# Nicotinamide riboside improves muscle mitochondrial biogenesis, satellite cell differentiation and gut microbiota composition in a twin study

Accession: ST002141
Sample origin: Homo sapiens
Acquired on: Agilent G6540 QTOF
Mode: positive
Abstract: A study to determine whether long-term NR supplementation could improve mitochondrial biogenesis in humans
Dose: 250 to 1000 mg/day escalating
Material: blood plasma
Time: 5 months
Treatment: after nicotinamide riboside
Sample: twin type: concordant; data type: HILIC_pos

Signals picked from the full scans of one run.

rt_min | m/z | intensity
0.10 | 156.138 | 7.5e2
0.10 | 347.313 | 4.4e2
0.11 | 252.122 | 4.1e2
0.12 | 153.101 | 6.1e2
0.13 | 152.118 | 6.0e2
0.15 | 346.132 | 4.8e2
0.15 | 514.408 | 4.2e2
0.16 | 453.394 | 9.9e2
0.16 | 462.324 | 5.7e2
0.17 | 145.076 | 4.5e2
0.18 | 234.223 | 9.1e2
0.18 | 176.143 | 5.1e2
0.18 | 410.346 | 5.0e2
0.18 | 166.125 | 4.6e2
0.18 | 382.376 | 4.6e2
0.19 | 283.174 | 7.0e2
0.19 | 245.193 | 4.1e2
0.19 | 198.159 | 4.1e2
0.19 | 121.088 | 3.9e2
0.20 | 472.377 | 4.9e2
0.20 | 352.323 | 4.9e2
0.20 | 240.195 | 4.3e2
0.21 | 440.382 | 6.5e2
0.21 | 228.230 | 6.4e2
0.21 | 178.124 | 5.2e2
0.21 | 572.466 | 4.6e2
0.21 | 112.039 | 4.2e2
0.21 | 379.324 | 3.9e2
0.21 | 372.345 | 3.9e2
0.22 | 172.957 | 5.8e2
0.22 | 429.339 | 3.8e2
0.23 | 199.129 | 1.1e3
0.23 | 252.206 | 5.4e2
0.23 | 225.158 | 4.0e2
0.24 | 64.015 | 7.6e2
0.24 | 256.175 | 6.3e2
0.24 | 74.096 | 5.0e2
0.24 | 225.196 | 4.9e2
0.24 | 629.503 | 4.7e2
0.24 | 421.354 | 4.4e2
0.24 | 676.679 | 4.1e2
0.24 | 235.134 | 3.9e2
0.25 | 131.081 | 4.7e2
0.26 | 213.139 | 6.6e2
0.26 | 347.312 | 4.6e2
0.26 | 283.281 | 4.2e2
0.26 | 369.346 | 4.0e2
0.27 | 428.381 | 6.0e2
0.27 | 364.144 | 4.2e2
0.27 | 280.236 | 4.1e2
0.27 | 230.176 | 3.9e2
0.28 | 279.161 | 5.6e2
0.28 | 335.282 | 4.2e2
0.28 | 645.494 | 3.9e2
0.28 | 359.094 | 3.9e2
0.30 | 124.039 | 5.4e2
0.30 | 89.060 | 5.1e2
0.30 | 79.989 | 4.6e2
0.30 | 149.022 | 3.9e2
0.31 | 351.330 | 7.3e2
0.31 | 323.287 | 6.0e2
0.31 | 566.569 | 5.3e2
0.31 | 172.168 | 5.0e2
0.32 | 528.431 | 5.1e2
0.32 | 398.375 | 5.0e2
0.32 | 127.086 | 4.9e2
0.33 | 242.220 | 8.3e2
0.33 | 193.143 | 7.8e2
0.33 | 138.100 | 7.8e2
0.33 | 213.146 | 6.3e2
0.33 | 484.342 | 4.2e2
0.33 | 255.209 | 4.1e2
0.33 | 211.168 | 3.9e2
0.34 | 408.331 | 5.4e2
0.34 | 294.251 | 5.0e2
0.34 | 454.372 | 4.3e2
0.35 | 107.070 | 5.3e2
0.35 | 235.132 | 4.6e2
0.36 | 227.174 | 1.9e3
0.36 | 364.305 | 7.0e2
0.36 | 272.231 | 6.3e2
0.36 | 170.127 | 4.4e2
0.36 | 126.109 | 4.3e2
0.37 | 206.190 | 7.4e2
0.37 | 258.208 | 4.9e2
0.37 | 354.338 | 4.4e2
0.37 | 372.349 | 4.2e2
0.38 | 142.096 | 6.9e2
0.38 | 341.132 | 6.3e2
0.38 | 243.208 | 6.0e2
0.38 | 185.164 | 5.0e2
0.38 | 356.077 | 4.1e2
0.39 | 316.322 | 6.0e2
0.39 | 176.144 | 6.0e2
0.39 | 172.097 | 4.3e2
0.39 | 182.986 | 4.1e2
0.40 | 155.118 | 4.5e2
0.42 | 894.753 | 1.9e3
0.42 | 871.758 | 1.2e3
0.43 | 521.420 | 2.3e3
0.43 | 543.444 | 2.3e3
0.43 | 501.396 | 2.2e3
0.43 | 874.785 | 1.8e3
0.43 | 639.332 | 1.7e3
0.43 | 331.215 | 1.4e3
0.43 | 547.400 | 1.3e3
0.44 | 900.800 | 2.1e3
0.44 | 615.491 | 1.4e3
0.44 | 577.335 | 1.4e3
0.44 | 419.316 | 1.2e3
0.45 | 312.156 | 2.4e3
0.45 | 210.159 | 1.9e3
0.45 | 660.370 | 1.8e3
0.45 | 566.325 | 1.7e3
0.45 | 583.416 | 1.7e3
0.45 | 601.426 | 1.3e3
0.46 | 474.270 | 2.3e3
0.46 | 591.463 | 2.0e3
0.46 | 600.318 | 1.6e3
0.46 | 301.219 | 1.4e3
0.46 | 459.306 | 1.4e3
0.46 | 667.333 | 1.3e3
0.46 | 122.082 | 1.3e3
0.46 | 391.342 | 1.3e3
0.46 | 378.325 | 1.2e3
0.46 | 462.318 | 8.7e2
0.47 | 213.148 | 1.9e3
0.47 | 497.423 | 1.8e3
0.47 | 330.263 | 1.8e3
0.47 | 239.163 | 1.8e3
0.47 | 277.215 | 1.7e3
0.47 | 413.305 | 1.4e3
0.47 | 317.212 | 1.3e3
0.47 | 732.541 | 1.3e3
0.47 | 230.175 | 1.2e3
0.47 | 257.224 | 1.2e3
0.47 | 337.142 | 1.0e3
0.47 | 385.349 | 9.8e2
0.48 | 396.348 | 2.4e3
0.48 | 303.144 | 2.3e3
0.48 | 644.494 | 2.0e3
0.48 | 293.211 | 1.6e3
0.48 | 628.500 | 1.5e3
0.48 | 150.128 | 1.2e3
0.49 | 437.372 | 2.2e3
0.49 | 494.261 | 1.2e3
0.49 | 702.536 | 9.1e2
0.50 | 263.103 | 2.1e3
0.50 | 229.144 | 2.1e3
0.50 | 311.223 | 2.0e3
0.50 | 301.214 | 1.1e3
0.50 | 938.460 | 8.2e2
0.51 | 566.282 | 2.1e3
0.51 | 708.346 | 2.0e3
0.51 | 882.435 | 1.7e3
0.51 | 810.409 | 1.4e3
0.51 | 428.335 | 1.2e3
0.51 | 924.448 | 1.1e3
0.51 | 700.360 | 1.0e3
0.51 | 492.245 | 9.8e2
0.52 | 530.282 | 2.2e3
0.52 | 638.336 | 2.1e3
0.52 | 766.384 | 1.9e3
0.52 | 575.315 | 1.9e3
0.52 | 940.474 | 1.9e3
0.52 | 754.385 | 1.8e3
0.52 | 710.360 | 1.6e3
0.52 | 123.098 | 1.3e3
0.52 | 824.405 | 9.2e2
0.52 | 1054.508 | 9.1e2
0.53 | 561.288 | 2.3e3
0.53 | 1070.536 | 1.9e3
0.53 | 840.422 | 1.8e3
0.53 | 768.399 | 1.8e3
0.53 | 254.160 | 1.7e3
0.53 | 615.246 | 1.5e3
0.53 | 968.471 | 1.4e3
0.53 | 237.149 | 1.3e3
0.53 | 139.123 | 1.3e3
0.53 | 733.370 | 1.0e3
0.53 | 1186.584 | 8.9e2
0.53 | 732.369 | 8.3e2
0.54 | 796.397 | 2.4e3
0.54 | 898.464 | 2.3e3
0.54 | 475.217 | 1.9e3
0.54 | 559.276 | 1.8e3
0.54 | 460.291 | 1.7e3
0.54 | 970.484 | 1.7e3
0.54 | 884.445 | 1.6e3
0.54 | 678.333 | 1.4e3
0.54 | 1012.501 | 1.3e3
0.54 | 148.112 | 1.3e3
0.54 | 896.446 | 1.3e3
0.54 | 1200.600 | 1.2e3
0.54 | 664.321 | 1.1e3
0.54 | 242.176 | 1.0e3
0.54 | 1142.559 | 1.0e3
0.55 | 212.144 | 2.4e3
0.55 | 599.252 | 2.2e3
0.55 | 1028.525 | 2.1e3
0.55 | 447.310 | 1.7e3
0.55 | 1056.522 | 1.6e3
0.55 | 1014.508 | 1.6e3
0.55 | 926.460 | 1.5e3
0.55 | 1100.547 | 1.4e3
0.55 | 489.235 | 1.3e3
0.55 | 821.419 | 1.2e3
0.55 | 825.414 | 1.2e3
0.55 | 798.407 | 1.2e3
0.55 | 1026.510 | 1.1e3
0.55 | 178.087 | 1.1e3
0.55 | 312.157 | 1.1e3
0.55 | 128.107 | 1.1e3
0.55 | 689.339 | 1.0e3
0.55 | 724.371 | 9.6e2
0.55 | 854.436 | 8.1e2
0.55 | 862.432 | 7.8e2
0.55 | 710.205 | 7.8e2
0.56 | 712.342 | 1.9e3
0.56 | 1158.586 | 1.9e3
0.56 | 305.186 | 1.9e3
0.56 | 607.296 | 1.6e3
0.56 | 1144.575 | 1.3e3
0.56 | 856.453 | 1.3e3
0.56 | 243.134 | 9.8e2
0.56 | 1156.572 | 9.4e2
0.56 | 170.119 | 8.7e2
0.56 | 1272.620 | 7.5e2
0.57 | 251.140 | 2.4e3
0.57 | 255.160 | 2.0e3
0.57 | 209.137 | 1.5e3
0.57 | 468.246 | 1.3e3
0.57 | 162.128 | 1.2e3
0.57 | 633.255 | 1.1e3
0.57 | 239.150 | 1.1e3
0.57 | 1274.633 | 9.9e2
0.57 | 1230.611 | 9.4e2
0.57 | 804.409 | 9.3e2
0.57 | 681.242 | 8.8e2
0.57 | 984.499 | 7.6e2
0.57 | 956.475 | 7.6e2
0.57 | 185.128 | 7.5e2
0.57 | 372.275 | 7.1e2
0.57 | 462.323 | 6.9e2
0.57 | 1286.636 | 6.1e2
0.58 | 303.171 | 2.4e3
0.58 | 1288.650 | 1.3e3
0.58 | 737.358 | 1.0e3
0.58 | 356.189 | 9.3e2
0.58 | 869.442 | 8.5e2
0.58 | 471.269 | 8.2e2
0.58 | 203.065 | 7.2e2
0.58 | 955.475 | 6.4e2
0.58 | 557.440 | 6.1e2
0.59 | 237.124 | 1.8e3
0.59 | 532.297 | 1.7e3
0.59 | 129.102 | 1.0e3
0.59 | 451.426 | 9.9e2
0.59 | 155.118 | 9.5e2
0.59 | 1418.718 | 9.1e2
0.59 | 1116.575 | 9.1e2
0.59 | 391.343 | 7.5e2
0.59 | 1058.533 | 6.9e2
0.59 | 867.420 | 5.6e2
0.59 | 309.296 | 4.9e2
0.60 | 424.307 | 1.8e3
0.60 | 648.238 | 1.3e3
0.60 | 1102.553 | 9.0e2
0.60 | 615.482 | 6.6e2
0.60 | 565.568 | 5.7e2
0.61 | 581.239 | 2.1e3
0.61 | 158.118 | 2.0e3
0.61 | 140.107 | 1.9e3
0.61 | 1032.522 | 1.0e3
0.61 | 143.118 | 9.4e2
0.61 | 266.222 | 8.5e2
0.61 | 316.321 | 7.7e2
0.61 | 137.071 | 7.6e2
0.61 | 234.222 | 7.3e2
0.61 | 1376.705 | 6.9e2
0.61 | 547.219 | 6.6e2
0.62 | 202.137 | 1.9e3
0.62 | 182.190 | 1.7e3
0.62 | 537.534 | 1.3e3
0.62 | 999.502 | 1.0e3
0.62 | 615.488 | 7.4e2
0.62 | 934.473 | 6.1e2
0.62 | 157.134 | 6.1e2
0.62 | 440.381 | 5.5e2
0.62 | 283.176 | 4.8e2
0.62 | 1044.518 | 4.6e2
0.63 | 142.086 | 1.5e3
0.63 | 200.165 | 1.5e3
0.63 | 590.304 | 1.3e3
0.63 | 324.134 | 1.2e3
0.63 | 369.349 | 8.1e2
0.63 | 340.353 | 7.8e2
0.63 | 168.122 | 7.5e2
0.63 | 183.112 | 6.8e2
0.63 | 560.467 | 6.4e2
0.63 | 992.497 | 5.4e2
0.64 | 649.250 | 2.4e3
0.64 | 587.279 | 2.2e3
0.64 | 156.103 | 1.7e3
0.64 | 687.228 | 1.6e3
0.64 | 128.107 | 1.4e3
0.64 | 141.103 | 8.9e2
0.64 | 154.087 | 6.6e2
0.64 | 592.322 | 6.4e2
0.64 | 1064.538 | 6.3e2
0.64 | 289.293 | 5.4e2
0.65 | 709.283 | 2.4e3
0.65 | 178.159 | 2.0e3
0.65 | 105.954 | 1.5e3
0.65 | 172.133 | 1.4e3
0.65 | 898.668 | 1.3e3
0.65 | 601.262 | 1.2e3
0.65 | 600.253 | 9.5e2
0.65 | 243.134 | 9.0e2
0.65 | 122.055 | 8.9e2
0.65 | 1043.522 | 4.9e2
0.67 | 826.656 | 1.9e3
0.67 | 1535.165 | 1.2e3
0.69 | 166.063 | 1.9e3
0.69 | 164.142 | 4.5e2
0.70 | 759.461 | 1.7e3
0.70 | 178.090 | 1.5e3
0.71 | 423.331 | 1.7e3
0.71 | 432.280 | 1.1e3
0.71 | 388.255 | 1.1e3
0.72 | 384.311 | 1.7e3
0.72 | 196.170 | 1.5e3
0.72 | 520.335 | 1.2e3
0.72 | 89.060 | 1.0e3
0.72 | 852.607 | 5.9e2
0.73 | 824.575 | 2.2e3
0.73 | 581.239 | 2.2e3
0.73 | 584.261 | 1.8e3
0.73 | 1484.100 | 9.7e2
0.73 | 239.089 | 5.1e2
0.73 | 181.132 | 4.2e2
0.74 | 172.134 | 2.2e3
0.74 | 515.413 | 1.7e3
0.74 | 300.202 | 1.5e3
0.74 | 801.586 | 1.3e3
0.74 | 1575.131 | 1.1e3
0.74 | 166.086 | 1.1e3
0.74 | 824.643 | 9.1e2
0.74 | 213.100 | 8.5e2
0.74 | 729.557 | 7.2e2
0.74 | 846.634 | 4.8e2
0.75 | 395.357 | 1.3e3
0.75 | 385.309 | 7.1e2
0.75 | 72.044 | 5.3e2
0.75 | 845.526 | 4.1e2
0.75 | 309.300 | 3.9e2
0.76 | 123.117 | 1.8e3
0.76 | 418.145 | 1.0e3
0.76 | 763.511 | 8.1e2
0.76 | 262.252 | 8.0e2
0.76 | 239.085 | 5.3e2
0.76 | 878.697 | 4.3e2
0.77 | 700.527 | 1.9e3
0.77 | 702.536 | 1.3e3
0.77 | 816.590 | 1.2e3
0.77 | 1498.086 | 1.1e3
0.77 | 282.279 | 8.9e2
0.77 | 133.084 | 5.7e2
0.77 | 351.330 | 5.2e2
0.77 | 237.233 | 5.2e2
0.77 | 836.540 | 4.7e2
0.77 | 1496.071 | 4.5e2
0.77 | 625.519 | 4.4e2
0.78 | 802.531 | 4.6e2
0.79 | 718.543 | 1.9e3
0.79 | 192.139 | 1.8e3
0.79 | 288.290 | 1.6e3
0.79 | 442.356 | 5.4e2
0.80 | 441.789 | 1.5e3
0.80 | 377.326 | 1.2e3
0.80 | 824.563 | 1.0e3
0.80 | 714.504 | 8.2e2
0.80 | 213.197 | 6.3e2
0.80 | 454.378 | 5.6e2
0.80 | 723.520 | 5.4e2
0.81 | 822.548 | 1.2e3
0.81 | 174.113 | 1.1e3
0.81 | 226.181 | 1.0e3
0.81 | 234.220 | 8.3e2
0.81 | 428.374 | 7.2e2
0.81 | 230.175 | 7.2e2
0.81 | 180.138 | 7.1e2
0.81 | 516.416 | 6.6e2
0.81 | 322.285 | 6.5e2
0.81 | 195.185 | 5.8e2
0.81 | 672.524 | 5.0e2
0.81 | 209.163 | 5.0e2
0.81 | 848.549 | 4.5e2
0.81 | 210.161 | 4.1e2
0.82 | 257.176 | 1.8e3
